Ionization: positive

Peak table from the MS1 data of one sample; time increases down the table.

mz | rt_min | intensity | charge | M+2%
484.278 | 13.44 | 1.7e1 | - | -
128.955 | 13.44 | 1.6e1 | - | -
538.198 | 13.45 | 1.6e1 | - | -
344.013 | 13.45 | 7.1e0 | - | -
115.966 | 13.45 | 2.3e1 | - | -
166.988 | 13.45 | 8.1e0 | - | -
543.199 | 13.45 | 8.1e0 | - | -
966.564 | 13.46 | 2.2e1 | - | -
918.540 | 13.46 | 1.2e1 | - | -
144.984 | 13.46 | 1.1e1 | - | -
113.520 | 13.46 | 9.1e0 | - | -
541.191 | 13.47 | 3.6e1 | - | -
491.177 | 13.47 | 2.6e1 | - | -
165.988 | 13.47 | 1.9e1 | - | -
580.226 | 13.47 | 1.5e1 | - | -
130.970 | 13.47 | 7.1e0 | - | -
582.209 | 13.48 | 1.2e1 | - | -
117.970 | 13.49 | 1.1e1 | - | -
474.263 | 13.49 | 1.0e1 | - | -
685.126 | 13.50 | 9.1e0 | - | -
110.520 | 13.50 | 8.3e0 | - | -
140.996 | 13.50 | 3.6e1 | - | -
313.908 | 13.50 | 1.3e1 | - | -
143.961 | 13.52 | 4.1e1 | - | -
140.960 | 13.52 | 1.2e1 | - | -
241.890 | 13.53 | 2.8e1 | - | -
435.265 | 13.53 | 2.5e1 | - | -
145.960 | 13.53 | 2.5e1 | - | -
493.180 | 13.53 | 1.3e1 | - | -
141.000 | 13.54 | 3.2e1 | - | -
452.424 | 13.54 | 9.1e0 | - | -
154.970 | 13.55 | 2.7e1 | - | -
284.915 | 13.55 | 1.7e1 | - | -
111.126 | 13.55 | 1.0e1 | - | -
186.979 | 13.56 | 4.2e1 | - | -
484.285 | 13.56 | 1.7e1 | - | -
141.964 | 13.56 | 5.2e1 | - | -
195.995 | 13.56 | 1.1e1 | - | -
114.018 | 13.56 | 9.1e0 | - | -
443.342 | 13.57 | 2.6e1 | - | -
142.993 | 13.58 | 1.5e1 | - | -
143.964 | 13.59 | 4.8e1 | - | -
243.890 | 13.59 | 3.0e1 | - | -
224.993 | 13.60 | 1.0e1 | - | -
140.997 | 13.61 | 3.9e1 | - | -
271.095 | 13.61 | 1.8e1 | - | -
543.205 | 13.61 | 8.1e0 | - | -
509.302 | 13.61 | 2.6e1 | - | -
113.965 | 13.61 | 2.5e1 | - | -
165.993 | 13.61 | 2.2e1 | - | -
540.205 | 13.61 | 2.1e1 | - | -
639.122 | 13.62 | 1.6e1 | - | -
302.984 | 13.63 | 4.7e1 | - | -
256.916 | 13.63 | 1.6e1 | - | -
111.121 | 13.63 | 7.1e0 | - | -
165.988 | 13.64 | 2.0e1 | - | -
140.954 | 13.64 | 1.4e1 | - | -
534.287 | 13.64 | 1.1e1 | - | -
223.990 | 13.65 | 3.2e1 | - | -
155.001 | 13.65 | 1.1e1 | - | -
102.128 | 13.65 | 9.1e0 | - | -
599.433 | 13.65 | 7.1e0 | - | -
302.982 | 13.66 | 4.3e1 | - | -
277.222 | 13.66 | 2.5e1 | - | -
488.179 | 13.66 | 1.0e1 | - | -
973.461 | 13.66 | 9.1e0 | - | -
182.969 | 13.67 | 4.8e1 | - | -
541.193 | 13.67 | 3.1e1 | - | -
145.961 | 13.67 | 2.6e1 | - | -
178.997 | 13.67 | 1.1e1 | - | -
101.008 | 13.67 | 8.0e0 | - | -
313.269 | 13.68 | 1.3e1 | - | -
319.301 | 13.68 | 1.3e1 | - | -
100.967 | 13.68 | 8.1e0 | - | -
271.974 | 13.68 | 7.1e0 | - | -
144.990 | 13.69 | 1.8e1 | - | -
538.195 | 13.69 | 1.7e1 | - | -
271.095 | 13.70 | 1.8e1 | - | -
505.262 | 13.71 | 4.4e1 | 1 | -
917.524 | 13.71 | 1.3e1 | - | -
130.969 | 13.71 | 9.1e0 | - | -
524.382 | 13.72 | 5.5e1 | 1 | -
140.999 | 13.72 | 3.8e1 | - | -
270.104 | 13.72 | 3.0e1 | - | -
154.970 | 13.72 | 1.8e1 | - | -
263.241 | 13.73 | 2.9e1 | - | -
113.968 | 13.73 | 2.2e1 | - | -
418.240 | 13.73 | 1.5e1 | - | -
114.019 | 13.73 | 8.1e0 | - | -
243.893 | 13.74 | 3.9e1 | - | -
491.170 | 13.74 | 2.1e1 | - | -
101.011 | 13.74 | 9.1e0 | - | -
115.971 | 13.75 | 2.8e1 | - | -
137.964 | 13.75 | 1.6e1 | - | -
614.466 | 13.75 | 8.1e0 | - | -
111.522 | 13.76 | 5.5e1 | - | -
186.978 | 13.76 | 4.3e1 | - | -
280.274 | 13.76 | 1.8e1 | - | -
141.991 | 13.77 | 3.1e1 | - | -
429.326 | 13.77 | 1.8e1 | - | -
457.232 | 13.77 | 1.7e1 | - | -
271.958 | 13.77 | 7.1e0 | - | -
245.234 | 13.78 | 1.3e1 | - | -
160.979 | 13.78 | 8.1e0 | - | -
101.510 | 13.79 | 1.7e1 | - | -
186.984 | 13.80 | 3.6e1 | - | -
145.963 | 13.81 | 2.4e1 | - | -
128.956 | 13.82 | 9.1e0 | - | -
100.962 | 13.82 | 8.1e0 | - | -
141.001 | 13.83 | 4.5e1 | - | -
165.987 | 13.83 | 2.1e1 | - | -
101.073 | 13.83 | 1.8e1 | - | -
280.272 | 13.83 | 1.7e1 | - | -
385.300 | 13.83 | 1.0e1 | - | -
591.084 | 13.83 | 1.0e1 | - | -
112.519 | 13.83 | 3.9e1 | - | -
751.529 | 13.83 | 1.1e1 | - | -
223.994 | 13.84 | 4.2e1 | - | -
110.020 | 13.84 | 2.8e1 | - | -
165.993 | 13.84 | 1.9e1 | - | -
114.017 | 13.84 | 1.1e1 | - | -
113.967 | 13.85 | 2.0e1 | - | -
137.968 | 13.85 | 1.3e1 | - | -
140.996 | 13.86 | 4.3e1 | - | -
417.246 | 13.87 | 5.3e1 | - | -
284.910 | 13.87 | 2.0e1 | - | -
658.515 | 13.88 | 1.3e1 | - | -
182.971 | 13.89 | 5.7e1 | - | -
115.966 | 13.89 | 3.3e1 | - | -
141.989 | 13.89 | 3.7e1 | - | -
154.981 | 13.89 | 2.3e1 | - | -
100.011 | 13.90 | 2.0e1 | - | -
313.906 | 13.90 | 1.5e1 | - | -
615.226 | 13.91 | 1.1e1 | - | -
144.993 | 13.92 | 9.2e0 | - | -
161.981 | 13.92 | 7.1e0 | - | -
144.981 | 13.93 | 1.1e1 | - | -
702.555 | 13.93 | 1.0e1 | - | -
575.417 | 13.94 | 7.1e0 | - | -
243.887 | 13.94 | 4.1e1 | - | -
101.069 | 13.94 | 1.4e1 | - | -
443.334 | 13.94 | 8.1e0 | - | -
487.367 | 13.95 | 1.0e1 | - | -
112.520 | 13.96 | 2.5e1 | - | -
142.993 | 13.98 | 2.2e1 | - | -
633.429 | 13.98 | 8.1e0 | - | -
100.015 | 13.99 | 2.6e1 | - | -
312.265 | 14.00 | 3.6e1 | - | -
619.459 | 14.00 | 1.2e1 | - | -
1023.472 | 14.00 | 1.0e1 | - | -
111.978 | 14.00 | 7.1e0 | - | -
536.190 | 14.00 | 2.9e1 | - | -
263.244 | 14.00 | 2.5e1 | - | -
140.959 | 14.00 | 1.2e1 | - | -
125.971 | 14.00 | 1.0e1 | - | -
292.120 | 14.00 | 7.1e0 | - | -
291.610 | 14.01 | 2.7e1 | - | -
540.197 | 14.02 | 4.9e1 | - | -
337.282 | 14.02 | 3.6e1 | - | -
158.965 | 14.02 | 2.2e1 | - | -
435.266 | 14.02 | 1.2e1 | - | -
113.968 | 14.03 | 1.5e1 | - | -
101.507 | 14.03 | 1.1e1 | - | -
617.419 | 14.03 | 1.1e1 | - | -
140.998 | 14.04 | 3.8e1 | - | -
966.561 | 14.04 | 2.2e1 | - | -
144.984 | 14.04 | 1.5e1 | - | -
272.094 | 14.04 | 1.2e1 | - | -
537.190 | 14.05 | 4.5e1 | - | -
270.602 | 14.05 | 3.9e1 | - | -
128.956 | 14.05 | 9.1e0 | - | -
636.140 | 14.05 | 8.1e0 | - | -
182.969 | 14.05 | 4.2e1 | - | -
115.969 | 14.05 | 2.4e1 | - | -
145.962 | 14.05 | 1.8e1 | - | -
967.577 | 14.05 | 1.1e1 | - | -
616.425 | 14.05 | 1.1e1 | - | -
101.014 | 14.05 | 1.0e1 | - | -
143.967 | 14.06 | 4.6e1 | - | -
312.272 | 14.06 | 3.7e1 | - | -
186.984 | 14.06 | 3.3e1 | - | -
113.966 | 14.06 | 2.0e1 | - | -
658.530 | 14.06 | 1.2e1 | - | -
502.733 | 14.06 | 1.1e1 | - | -
271.102 | 14.07 | 5.4e1 | - | -
537.198 | 14.07 | 4.7e1 | 1 | -
290.613 | 14.08 | 5.0e1 | - | -
338.283 | 14.08 | 1.0e1 | - | -
578.197 | 14.09 | 3.9e1 | 1 | -
165.988 | 14.09 | 2.5e1 | - | -
241.888 | 14.09 | 2.2e1 | - | -
158.965 | 14.09 | 1.8e1 | - | -
101.012 | 14.09 | 1.0e1 | - | -
511.235 | 14.10 | 3.3e1 | - | -
417.253 | 14.10 | 2.9e1 | - | -
302.980 | 14.10 | 2.9e1 | - | -
284.919 | 14.10 | 1.9e1 | - | -
540.206 | 14.10 | 4.4e1 | - | -
333.157 | 14.10 | 3.7e1 | - | -
112.519 | 14.10 | 3.3e1 | - | -
